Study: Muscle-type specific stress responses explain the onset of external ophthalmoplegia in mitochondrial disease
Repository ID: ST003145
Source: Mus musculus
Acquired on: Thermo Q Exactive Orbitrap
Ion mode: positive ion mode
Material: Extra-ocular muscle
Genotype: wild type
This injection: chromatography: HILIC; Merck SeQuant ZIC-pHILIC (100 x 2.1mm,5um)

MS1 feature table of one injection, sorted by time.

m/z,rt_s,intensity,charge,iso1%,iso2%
427.354,131,2.5e5,-,-,-
375.311,133,1.7e6,1,17,-
311.222,133,1.7e6,-,-,-
314.269,133,1.6e6,-,-,-
362.291,133,1.6e6,1,29,-
430.243,133,1.6e6,1,34,-
295.263,133,1.2e6,1,22,33
309.206,133,1.2e6,-,-,-
328.284,133,1.1e6,-,-,-
302.269,133,1.1e6,-,-,-
257.211,133,9.7e5,-,-,-
384.772,133,9.4e5,2,53,-
332.279,133,9.3e5,-,-,-
323.258,133,8.9e5,-,-,-
381.202,133,8.6e5,-,-,-
281.211,133,8.5e5,-,-,-
287.222,133,8.0e5,-,-,-
267.232,133,7.2e5,-,-,-
391.284,133,6.7e5,-,-,-
269.248,133,6.3e5,-,-,-
300.217,133,6.1e5,-,-,-
334.295,133,5.9e5,-,-,-
319.299,133,5.5e5,-,-,-
427.305,133,5.3e5,-,-,-
337.237,133,5.1e5,-,-,-
318.228,133,5.0e5,-,-,-
300.253,133,4.9e5,-,-,-
286.246,133,4.7e5,-,-,-
275.200,133,4.6e5,-,-,-
510.318,133,4.4e5,-,-,-
344.222,133,4.3e5,-,-,-
403.305,133,4.2e5,-,-,-
386.290,133,4.2e5,-,-,-
364.279,133,3.9e5,-,-,-
350.305,133,3.7e5,-,-,-
378.264,133,3.6e5,-,-,-
396.259,133,3.6e5,-,-,-
425.289,133,3.5e5,-,-,-
263.201,133,3.5e5,-,-,-
319.227,133,3.3e5,-,-,-
387.310,133,3.2e5,-,-,-
326.269,133,3.1e5,-,-,-
357.263,133,3.0e5,-,-,-
385.295,133,2.9e5,-,-,-
424.363,133,2.7e5,-,-,-
432.332,133,2.6e5,-,-,-
271.190,134,1.3e6,-,-,-
354.337,134,1.2e6,1,31,-
446.348,134,1.1e6,-,-,-
358.259,134,1.0e6,-,-,-
219.174,134,7.4e5,-,-,-
341.232,134,7.3e5,-,-,-
619.614,134,5.4e5,-,-,-
404.301,134,5.3e5,-,-,-
422.347,134,5.3e5,-,-,-
337.201,134,5.1e5,-,-,-
339.217,134,5.0e5,-,-,-
293.247,134,4.8e5,-,-,-
429.321,134,4.5e5,-,-,-
323.242,134,4.4e5,-,-,-
426.297,134,4.0e5,-,-,-
348.238,134,3.8e5,-,-,-
458.311,134,3.6e5,-,-,-
303.217,134,3.5e5,-,-,-
366.204,134,3.3e5,-,-,-
414.321,134,3.1e5,-,-,-
57.069,134,3.1e5,-,-,-
388.269,134,3.0e5,-,-,-
247.242,134,2.7e5,-,-,-
447.332,134,2.5e5,-,-,-
325.237,135,2.0e6,1,27,-
317.269,135,1.6e6,-,-,-
310.310,135,1.5e6,1,23,-
349.314,135,1.5e6,-,-,-
293.211,135,1.5e6,-,-,-
485.358,135,1.4e6,-,-,-
334.251,135,1.2e6,-,-,-
462.342,135,1.2e6,-,-,-
243.195,135,1.0e6,-,-,-
338.217,135,8.3e5,-,-,-
320.207,135,6.7e5,-,-,-
280.104,135,6.5e5,-,-,-
265.216,135,5.3e5,-,-,-
330.227,135,5.2e5,-,-,-
267.268,135,4.5e5,-,-,-
249.185,135,4.4e5,-,-,-
370.331,135,4.3e5,-,-,-
334.310,135,4.1e5,-,-,-
320.222,135,4.0e5,-,-,-
324.202,135,3.9e5,-,-,-
416.301,135,3.9e5,-,-,-
57.070,135,3.6e5,-,-,-
352.248,135,3.3e5,-,-,-
221.190,135,3.1e5,-,-,-
345.264,136,1.4e6,-,-,-
298.274,136,1.0e6,-,-,-
354.248,136,1.0e6,-,-,-
288.217,136,1.0e6,-,-,-
283.282,136,9.7e5,-,-,-
343.248,136,9.5e5,-,-,-
278.248,136,9.4e5,-,-,-
360.274,136,8.7e5,-,-,-
286.238,136,8.0e5,-,-,-
300.290,136,6.3e5,-,-,-
321.206,136,6.0e5,-,-,-
376.269,136,5.6e5,-,-,-
306.243,136,5.4e5,-,-,-
404.264,136,4.7e5,-,-,-
357.311,136,4.5e5,-,-,-
312.225,136,3.9e5,-,-,-
340.248,136,3.8e5,-,-,-
285.170,136,3.8e5,-,-,-
326.305,136,3.7e5,-,-,-
272.186,137,1.8e6,-,-,-
348.202,137,1.5e6,-,-,-
296.259,137,1.3e6,-,-,-
392.337,137,1.1e6,-,-,-
255.232,137,9.3e5,-,-,-
384.295,137,9.1e5,-,-,-
368.264,137,8.2e5,-,-,-
251.200,137,8.1e5,-,-,-
342.264,137,8.1e5,-,-,-
304.212,137,7.8e5,-,-,-
328.248,137,7.4e5,-,-,-
347.279,137,6.7e5,-,-,-
286.274,137,6.5e5,-,-,-
281.174,137,6.2e5,-,-,-
456.296,137,5.7e5,-,-,-
350.326,137,5.5e5,-,-,-
445.316,137,5.4e5,-,-,-
390.249,137,5.3e5,-,-,-
482.324,137,5.3e5,-,-,-
327.217,137,5.2e5,-,-,-
370.258,137,5.1e5,-,-,-
338.232,137,4.9e5,-,-,-
270.215,137,4.9e5,-,-,-
329.232,137,4.8e5,-,-,-
332.207,137,4.7e5,-,-,-
404.228,137,4.7e5,-,-,-
308.295,137,4.5e5,-,-,-
423.274,137,4.5e5,-,-,-
304.248,137,4.4e5,-,-,-
374.254,137,4.3e5,-,-,-
371.279,137,4.2e5,-,-,-
299.185,137,4.1e5,-,-,-
146.081,137,3.5e5,-,-,-
292.227,137,3.4e5,-,-,-
284.266,137,3.4e5,-,-,-
274.238,137,3.3e5,-,-,-
414.285,137,3.1e5,-,-,-
442.337,137,3.1e5,-,-,-
451.382,137,3.1e5,-,-,-
310.178,137,3.0e5,-,-,-
241.180,138,2.0e6,1,15,-
276.181,138,2.0e6,-,-,-
255.159,138,1.7e6,-,-,-
293.197,138,1.4e6,-,-,-
273.170,138,1.2e6,-,-,-
283.227,138,1.1e6,-,-,-
524.299,138,1.1e6,-,-,-
253.180,138,1.1e6,-,-,-
283.190,138,7.7e5,-,-,-
265.253,138,6.9e5,-,-,-
297.279,138,6.2e5,-,-,-
308.222,138,6.2e5,-,-,-
339.208,138,5.0e5,-,-,-
291.195,138,4.7e5,-,-,-
362.254,138,4.6e5,-,-,-
273.206,138,4.5e5,-,-,-
314.233,138,4.5e5,-,-,-
321.242,138,4.4e5,-,-,-
279.195,138,4.0e5,-,-,-
353.232,138,3.9e5,-,-,-
376.233,138,3.7e5,-,-,-
254.248,138,3.7e5,-,-,-
315.217,138,3.3e5,-,-,-
308.207,138,3.2e5,-,-,-
350.232,138,2.9e5,-,-,-
55.054,138,2.7e5,-,-,-
257.175,139,1.7e6,-,-,-
215.164,139,1.1e6,-,-,-
227.201,139,1.1e6,-,-,-
241.216,139,9.8e5,-,-,-
223.169,139,9.3e5,-,-,-
225.185,139,8.8e5,-,-,-
280.175,139,6.5e5,-,-,-
259.246,139,6.3e5,-,-,-
305.211,139,5.2e5,-,-,-
295.190,139,5.0e5,-,-,-
325.201,139,4.6e5,-,-,-
149.023,139,4.6e5,-,-,-
271.154,139,4.5e5,-,-,-
287.109,139,4.1e5,-,-,-
364.248,139,3.9e5,-,-,-
362.217,139,3.5e5,-,-,-
261.170,139,3.5e5,-,-,-
318.264,139,2.9e5,-,-,-
243.159,141,1.9e6,-,-,-
259.154,141,1.4e6,-,-,-
360.238,141,1.4e6,-,-,-
